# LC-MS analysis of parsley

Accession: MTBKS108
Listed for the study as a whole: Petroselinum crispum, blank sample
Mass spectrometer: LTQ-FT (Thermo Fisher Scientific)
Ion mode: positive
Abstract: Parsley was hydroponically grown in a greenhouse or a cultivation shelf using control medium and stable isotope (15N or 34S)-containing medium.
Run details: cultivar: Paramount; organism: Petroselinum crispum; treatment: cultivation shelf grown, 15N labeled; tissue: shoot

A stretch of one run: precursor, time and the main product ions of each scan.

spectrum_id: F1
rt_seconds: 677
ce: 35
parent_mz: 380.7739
# Mass	Relative intensity
212.8956	1531
296.7901	10000
334.7667	3918

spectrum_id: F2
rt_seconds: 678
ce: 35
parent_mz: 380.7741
# Mass	Relative intensity
212.8695	1489
296.7883	10000
334.7960	4214

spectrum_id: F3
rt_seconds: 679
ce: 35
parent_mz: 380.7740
# Mass	Relative intensity
212.8526	1418
296.8115	10000
334.7408	3860

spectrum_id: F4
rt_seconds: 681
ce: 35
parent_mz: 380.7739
# Mass	Relative intensity
212.8376	1464
296.7744	10000
334.7747	4116

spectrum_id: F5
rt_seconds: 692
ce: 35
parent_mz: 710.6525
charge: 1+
# Mass	Relative intensity
457.7000	355
458.6502	2859
542.6371	10000
626.0801	1493
626.7518	6069
652.9785	735

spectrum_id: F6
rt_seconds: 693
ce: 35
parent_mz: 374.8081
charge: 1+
# Mass	Relative intensity
290.8303	10000

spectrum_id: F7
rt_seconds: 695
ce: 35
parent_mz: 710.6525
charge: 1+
# Mass	Relative intensity
290.8477	583
458.6686	961
542.5388	10000
625.7985	140
626.5855	2057

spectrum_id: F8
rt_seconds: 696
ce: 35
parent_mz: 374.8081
# Mass	Relative intensity
290.7719	10000

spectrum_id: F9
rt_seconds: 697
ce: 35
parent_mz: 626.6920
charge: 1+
# Mass	Relative intensity
290.9098	164
458.6085	1606
542.6525	10000

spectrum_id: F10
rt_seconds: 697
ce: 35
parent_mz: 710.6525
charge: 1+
# Mass	Relative intensity
291.0840	850
458.6631	2607
460.7200	524
542.6060	10000
624.7191	375
625.8825	1511
626.5988	4539

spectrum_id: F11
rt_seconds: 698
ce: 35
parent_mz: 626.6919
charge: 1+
# Mass	Relative intensity
290.8146	231
458.5500	1569
542.5421	10000

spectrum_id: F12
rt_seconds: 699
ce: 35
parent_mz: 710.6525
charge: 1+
# Mass	Relative intensity
248.9523	233
290.8124	617
374.8653	244
458.6853	2296
540.4453	740
542.5999	10000
623.9699	302
626.6688	5415
664.4499	181
667.3246	666

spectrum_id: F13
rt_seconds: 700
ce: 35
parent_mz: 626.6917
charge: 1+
# Mass	Relative intensity
290.8157	166
542.5754	10000

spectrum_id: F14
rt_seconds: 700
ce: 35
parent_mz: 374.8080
# Mass	Relative intensity
206.8823	112
290.8289	10000

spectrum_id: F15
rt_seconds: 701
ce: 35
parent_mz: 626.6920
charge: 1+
# Mass	Relative intensity
291.0406	248
374.8728	276
414.8568	258
417.0225	605
440.9984	985
458.5184	962
478.1307	278
483.1756	142
490.9081	316
498.9450	252
501.4506	646
521.0211	404
524.0266	318
538.0856	136
539.8763	152
540.5867	196
541.9460	3013
542.6965	10000
580.7274	519
590.1964	211
607.9000	345
609.3235	323

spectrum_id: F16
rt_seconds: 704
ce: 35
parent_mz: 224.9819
# Mass	Relative intensity
94.9220	115
162.8421	130
163.8930	144
164.9757	894
207.0014	10000

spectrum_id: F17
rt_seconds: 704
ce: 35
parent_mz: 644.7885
# Mass	Relative intensity
223.9571	584
224.9305	3242
249.0154	775
392.8870	1044
410.0630	786
411.1893	721
434.9189	654
457.4680	1919
458.3207	2296
459.0178	10000
473.0878	645
476.6892	2014
479.2778	448
495.9454	516
511.1253	837
514.6102	435
554.8587	743
559.9997	2244
560.8858	6978
569.2905	429
598.7612	4131
627.0235	1989

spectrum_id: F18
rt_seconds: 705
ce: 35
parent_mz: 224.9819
# Mass	Relative intensity
94.9527	167
162.9383	320
163.8945	280
164.9295	1471
207.0498	10000

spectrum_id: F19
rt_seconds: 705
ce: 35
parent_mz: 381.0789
# Mass	Relative intensity
191.9951	335
192.9684	4089
194.0325	787
195.0213	2230
208.8917	383
211.0053	391
225.0754	2717
225.9397	2769
226.9639	3354
231.7865	303
232.9918	10000
249.2760	690
250.8640	363
253.0907	328
261.0241	472
265.1266	673
288.1645	437
297.1552	1163
320.9676	277
334.7897	903
336.1660	285
362.9615	4443

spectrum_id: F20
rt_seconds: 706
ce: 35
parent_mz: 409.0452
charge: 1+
# Mass	Relative intensity
224.9269	10000
260.9351	110
263.0345	623

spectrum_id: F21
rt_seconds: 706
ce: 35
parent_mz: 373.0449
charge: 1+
# Mass	Relative intensity
224.9933	10000
312.9857	107
354.9944	202

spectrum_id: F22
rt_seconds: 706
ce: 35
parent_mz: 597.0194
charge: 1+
# Mass	Relative intensity
224.0116	149
225.0663	2174
410.2556	1967
411.0308	10000
412.0711	130
449.0150	250
512.8112	215

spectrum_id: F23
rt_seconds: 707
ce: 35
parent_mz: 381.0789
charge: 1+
# Mass	Relative intensity
192.9779	2097
194.0012	1521
195.0757	3364
206.8955	323
208.8719	756
211.0220	1196
212.9895	1355
219.0160	320
224.8900	2394
226.0032	964
226.9378	4854
231.1280	854
232.9851	10000
253.0459	432
260.9666	4219
264.9285	862
296.8619	1968
309.1830	1364
315.1299	692
320.9767	1293
363.1390	2092
367.0981	632

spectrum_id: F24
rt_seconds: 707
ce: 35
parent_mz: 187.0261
# Mass	Relative intensity
168.9430	10000

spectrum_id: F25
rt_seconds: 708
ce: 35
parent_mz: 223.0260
# Mass	Relative intensity
87.0192	420
162.8898	10000

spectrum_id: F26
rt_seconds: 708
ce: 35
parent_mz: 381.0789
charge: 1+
# Mass	Relative intensity
193.0389	812
194.0652	1166
194.8194	1467
208.0881	579
209.1956	258
210.1086	247
212.9733	529
222.9183	643
225.0083	1213
226.0421	680
226.9456	4897
232.9846	10000
247.0364	591
260.9991	6104
276.9418	386
282.7908	963
320.9827	320
335.2023	1588
362.0920	920
362.9924	3035
364.1745	568
372.3235	618

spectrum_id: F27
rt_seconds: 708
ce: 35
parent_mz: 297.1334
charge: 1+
# Mass	Relative intensity
105.1337	731
130.9638	661
135.0908	361
149.0151	10000
161.0092	269
188.9557	364
205.1883	107
207.1750	133
212.8309	183
223.1926	110
237.0745	601
251.0861	393
260.9881	363
278.3305	189
279.1666	1305

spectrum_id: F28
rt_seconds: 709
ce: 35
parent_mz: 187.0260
# Mass	Relative intensity
168.9502	10000

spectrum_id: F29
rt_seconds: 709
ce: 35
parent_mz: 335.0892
# Mass	Relative intensity
175.1922	124
187.0648	275
238.8537	166
249.0958	238
250.8587	928
257.0941	134
261.0017	133
265.2208	133
274.8918	466
299.2902	117
316.0641	669
317.1317	10000

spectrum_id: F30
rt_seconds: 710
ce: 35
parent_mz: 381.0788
# Mass	Relative intensity
161.0671	518
183.1999	677
193.0473	951
194.0798	1176
196.0740	611
200.9625	596
214.8215	564
225.0650	2026
227.1247	1527
232.8963	8062
248.9977	1440
261.0309	10000
282.9730	923
291.1367	3035
292.9290	2734
302.7648	655
321.0245	3206
332.2743	567
345.0782	2083
351.8091	1370
362.1943	3394
363.0995	4204

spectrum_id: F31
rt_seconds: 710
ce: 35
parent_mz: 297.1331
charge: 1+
# Mass	Relative intensity
104.9481	1968
130.9943	453
135.0688	228
149.0555	10000
161.0836	180
187.1179	127
189.0667	333
207.1873	228
212.7960	346
225.0664	177
237.0661	1791
250.9638	383
253.1039	116
261.1451	191
269.1605	108
277.1884	145
279.0465	1630

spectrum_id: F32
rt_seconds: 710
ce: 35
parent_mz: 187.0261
# Mass	Relative intensity
168.9519	10000

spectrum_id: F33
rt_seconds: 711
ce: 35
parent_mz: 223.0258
# Mass	Relative intensity
87.0408	433
162.8657	10000
206.9518	148

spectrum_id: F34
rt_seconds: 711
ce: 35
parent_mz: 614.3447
# Mass	Relative intensity
212.8722	3132
356.2790	2327
375.1934	4314
379.0104	2690
387.6523	1677
390.3972	1697
410.0576	10000
427.7087	3672
441.2623	1283
451.8397	2096
465.2150	3584
465.9902	6929
483.9222	4368
496.3173	1439
516.1943	7168
524.0345	2130
526.8331	1514
536.0472	2717
536.8852	1368
554.9284	3044
595.9742	2847
596.8000	1797

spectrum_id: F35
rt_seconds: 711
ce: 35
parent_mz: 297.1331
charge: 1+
# Mass	Relative intensity
105.0714	4846
117.0840	136
131.0434	628
135.1025	287
148.9910	10000
160.9508	103
188.9875	312
207.1480	271
209.1038	102
212.9344	117
217.0408	109
225.2370	116
237.0621	3567
251.0904	454
261.0909	430
279.1122	1544
279.9091	311
288.3135	163

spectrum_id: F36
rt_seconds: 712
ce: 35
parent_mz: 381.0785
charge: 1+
# Mass	Relative intensity
121.1141	1046
175.1897	949
187.1231	515
196.8651	1837
212.7659	2091
214.9932	1814
218.8955	986
226.0523	953
231.0542	1677
231.9623	783
233.0171	5361
246.8414	3352
260.8432	9268
282.8541	2439
292.8130	2380
296.8550	1429
303.0241	459
319.3395	569
320.1550	1354
320.7917	2461
334.7867	1398
363.0578	10000

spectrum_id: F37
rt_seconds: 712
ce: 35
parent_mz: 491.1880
# Mass	Relative intensity
149.0300	10000
185.0140	496
223.1339	640
256.9881	424
264.8980	879
285.0034	643
315.1907	527
327.2047	284
343.1610	685
345.1032	2837
352.8054	340
357.1220	376
361.3668	468
371.1441	555
385.1959	491
388.9684	291
393.2088	799
407.1732	1140
417.2480	360
419.2363	810
431.2244	1127
473.1256	3984

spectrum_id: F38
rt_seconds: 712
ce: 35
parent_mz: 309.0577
# Mass	Relative intensity
96.9420	518
144.0338	495
145.1046	297
146.0895	354
174.8318	1244
189.1675	272
193.1941	659
200.1831	296
219.0535	1395
223.9178	414
225.0189	10000
233.2284	1594
235.1021	558
247.0309	956
249.2305	274
263.3145	831
265.0385	209
277.1134	332
280.8271	782
291.1989	3674
292.2066	297
294.0108	581

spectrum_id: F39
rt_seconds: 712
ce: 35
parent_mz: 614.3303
# Mass	Relative intensity
212.8794	3647
224.2185	1732
389.1687	3740
409.6768	1538
410.3715	4209
416.7224	3894
446.1205	2253
448.4500	3096
451.3036	5669
462.4225	3308
465.2721	3787
466.0789	3958
466.8238	4023
482.1703	2605
496.1725	3315
510.1001	3162
516.3062	10000
522.0312	2383
543.2748	1537
554.1950	2203
595.9951	3459
596.8525	4380

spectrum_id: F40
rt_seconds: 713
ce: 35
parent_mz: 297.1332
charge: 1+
# Mass	Relative intensity
105.1140	10000
131.0743	552
135.0508	735
149.0593	9648
177.0789	119
212.9477	116
236.9569	7842
249.1158	112
250.9984	414
253.0665	113
261.1817	466
269.3078	251
279.1678	2585
281.0739	217

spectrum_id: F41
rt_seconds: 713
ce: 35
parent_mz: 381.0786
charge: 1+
# Mass	Relative intensity
121.0157	5312
174.8907	3311
208.9732	1437
212.8302	1272
214.8951	1543
228.9080	1301
231.9238	2761
233.0319	7422
240.9846	985
243.0318	1373
247.0214	5425
261.0034	3179
283.1426	2688
292.8115	2195
297.1183	2194
308.2137	1355
320.9637	1968
323.9058	1691
337.2259	801
344.9719	1093
361.1400	2507
363.1818	10000

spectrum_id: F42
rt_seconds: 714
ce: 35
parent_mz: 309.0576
# Mass	Relative intensity
105.0793	459
134.9065	567
145.0911	5693
146.0863	6421
148.9957	1324
162.0910	441
218.9732	1543
221.1504	1298
225.1133	2288
233.0965	1678
235.2503	497
247.7568	397
249.0956	514
252.3088	389
263.1255	2247
265.0275	1074
272.9594	882
274.1405	737
279.0490	889
281.0807	2695
291.2590	10000
294.2298	779

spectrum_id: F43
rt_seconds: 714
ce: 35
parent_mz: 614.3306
# Mass	Relative intensity
388.3650	3582
429.0320	2993
430.4480	6865
434.2686	1488
447.0241	2986
453.6619	1619
465.4708	7427
466.1423	10000
467.1637	4531
479.9333	1428
490.4839	2284
515.8021	3298
516.5294	2096
524.7548	2174
526.3013	1527
527.0186	3767
552.6393	2610
555.2093	2220
570.5573	3164
577.9839	2659
582.1591	5078
596.3730	9053

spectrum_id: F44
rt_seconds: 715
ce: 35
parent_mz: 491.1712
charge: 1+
# Mass	Relative intensity
149.0361	10000
162.9561	144
185.0196	143
257.1156	102
315.1470	137
343.1690	195
344.3559	201
345.1812	231
357.1974	163
392.9060	281
419.1891	333
473.2718	1000

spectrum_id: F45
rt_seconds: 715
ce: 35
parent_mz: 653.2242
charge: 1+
# Mass	Relative intensity
289.1821	302
293.1461	403
299.2209	229
306.9101	549
310.8087	1171
324.3159	924
324.9321	10000
325.6586	264
342.0813	191
342.8507	801
448.9266	183
485.2172	345
486.9106	4668
496.9729	191
504.9217	1075
520.7864	160
537.4717	179
554.1140	218
555.0756	797
565.1780	164
593.0199	417
635.0363	2047

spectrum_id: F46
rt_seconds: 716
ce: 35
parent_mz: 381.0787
# Mass	Relative intensity
182.9891	829
207.1226	786
212.8276	1067
214.7928	1246
218.9458	1320
220.9961	1218
229.0588	426
230.9212	2302
242.8001	772
246.9564	1799
249.0129	506
264.9623	728
274.8189	464
282.9335	2343
289.2101	407
291.3534	1415
304.2139	482
321.0666	1754
349.0811	412
352.1679	682
362.1120	669
363.0365	10000

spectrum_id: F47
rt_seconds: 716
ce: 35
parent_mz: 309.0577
# Mass	Relative intensity
123.0895	918
140.9324	809
143.1685	485
145.0191	10000
146.0789	8467
148.9371	577
185.1789	755
203.0046	606
219.0397	1230
225.1254	1455
232.9840	1094
245.1280	429
246.9623	592
249.0933	708
252.2164	841
255.0466	438
263.1460	1095
272.0515	472
281.0581	542
289.2733	461
290.2831	9111
291.2333	6396

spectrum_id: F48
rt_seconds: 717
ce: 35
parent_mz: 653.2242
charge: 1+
# Mass	Relative intensity
270.9070	245
276.9921	142
288.7595	1244
306.9124	353
310.9467	1022
324.3878	1346
325.0055	10000
342.9122	1151
398.4842	213
415.1246	160
449.1030	137
456.2193	209
469.1022	130
473.1090	1262
486.7629	2164
505.2945	208
511.2562	132
554.3322	132
555.1227	225
617.2081	245
634.5191	326
635.2394	1066

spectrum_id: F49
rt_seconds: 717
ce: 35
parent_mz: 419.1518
# Mass	Relative intensity
130.9358	1168
148.9630	10000
303.2438	113
320.2925	149
321.0592	608
330.9477	173
359.1407	150
383.1164	220
401.1677	442

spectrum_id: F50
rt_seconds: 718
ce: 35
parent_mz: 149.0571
# Mass	Relative intensity
84.9800	101
103.0142	1713
130.9795	10000

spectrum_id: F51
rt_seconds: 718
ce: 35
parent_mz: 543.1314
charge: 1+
# Mass	Relative intensity
249.1609	204
261.2216	117
273.0689	1171
297.0231	158
305.1482	228
309.2420	274
320.9479	267
328.0394	130
363.1404	9424
381.1544	10000
395.1603	1356
395.9924	265
397.4874	497
409.1774	1028
423.3285	151
437.4180	250
444.9910	2418
450.9946	123
453.1750	336
483.2404	612
504.7518	144
525.0292	865

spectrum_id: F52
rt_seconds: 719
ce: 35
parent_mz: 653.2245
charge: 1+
# Mass	Relative intensity
252.9729	443
270.8904	340
287.8549	146
288.8210	991
293.1144	261
307.2523	457
311.0615	261
324.9247	10000
342.7419	897
398.6692	131
433.2673	118
450.5309	131
473.1307	349
486.6996	2444
487.3721	191
491.3135	164
505.0073	349
554.7214	143
635.3305	1016

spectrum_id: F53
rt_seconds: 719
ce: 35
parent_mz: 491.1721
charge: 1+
# Mass	Relative intensity
149.0620	10000
342.8928	186
472.9805	321

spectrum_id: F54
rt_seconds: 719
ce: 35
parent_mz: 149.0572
# Mass	Relative intensity
84.9452	148
102.9778	1832
130.9520	10000

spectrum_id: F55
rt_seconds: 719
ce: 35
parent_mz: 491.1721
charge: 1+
# Mass	Relative intensity
148.9463	10000
150.0785	551
183.0446	543
344.9979	252
379.1457	101
475.2155	237

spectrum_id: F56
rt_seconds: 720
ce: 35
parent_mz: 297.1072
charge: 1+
# Mass	Relative intensity
105.0220	10000
130.9573	288
134.9912	1654
148.9897	5132
207.1114	340
236.9622	6602
254.9835	111
261.1858	280
279.2385	606
281.0747	149

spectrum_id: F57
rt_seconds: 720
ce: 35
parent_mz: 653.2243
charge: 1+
# Mass	Relative intensity
253.0672	175
271.0803	235
288.9146	998
293.0596	240
307.0030	379
310.6769	192
324.9447	10000
342.9587	970
381.1008	147
429.2523	172
468.4767	293
473.1556	462
486.3588	1465
487.0439	1470
492.9027	166
504.3311	372
505.0134	562
540.8324	214
555.2289	328
609.7978	149
617.4797	233
635.2663	1236

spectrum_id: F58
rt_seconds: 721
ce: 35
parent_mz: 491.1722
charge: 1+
# Mass	Relative intensity
148.9666	10000
473.0753	419

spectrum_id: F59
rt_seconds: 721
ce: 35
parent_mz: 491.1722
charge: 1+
# Mass	Relative intensity
147.9554	309
149.0217	10000
150.0439	424
165.0486	117
183.0349	735
242.2955	138
344.8727	533
361.1203	131
475.1746	137

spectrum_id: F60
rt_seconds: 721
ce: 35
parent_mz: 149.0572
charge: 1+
# Mass	Relative intensity
84.9105	184
103.0628	2023
131.0298	10000

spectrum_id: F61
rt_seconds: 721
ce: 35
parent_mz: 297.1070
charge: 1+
# Mass	Relative intensity
105.0198	10000
130.8373	159
135.1322	1952
144.9756	153
149.0875	3545
207.0517	475
237.0414	7573
254.8627	208
261.1587	239
269.1195	134
279.2147	881
287.9691	102

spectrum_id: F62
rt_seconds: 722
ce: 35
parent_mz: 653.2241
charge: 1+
# Mass	Relative intensity
253.0099	558
258.8792	554
271.2591	1636
288.8270	2827
292.2491	462
292.9232	322
306.2801	298
307.0351	580
324.3965	1846
325.0984	10000
342.6536	897
450.4393	962
455.1019	318
468.7425	1154
473.3005	2642
486.8519	7261
505.0746	445
520.8126	356
555.1471	599
591.8851	297
609.0804	320
635.2889	1724

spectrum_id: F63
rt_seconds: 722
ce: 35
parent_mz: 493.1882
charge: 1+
# Mass	Relative intensity
147.8202	355
148.9772	10000
150.0386	340
183.0485	1183
344.6855	446
361.1961	197
378.9532	166
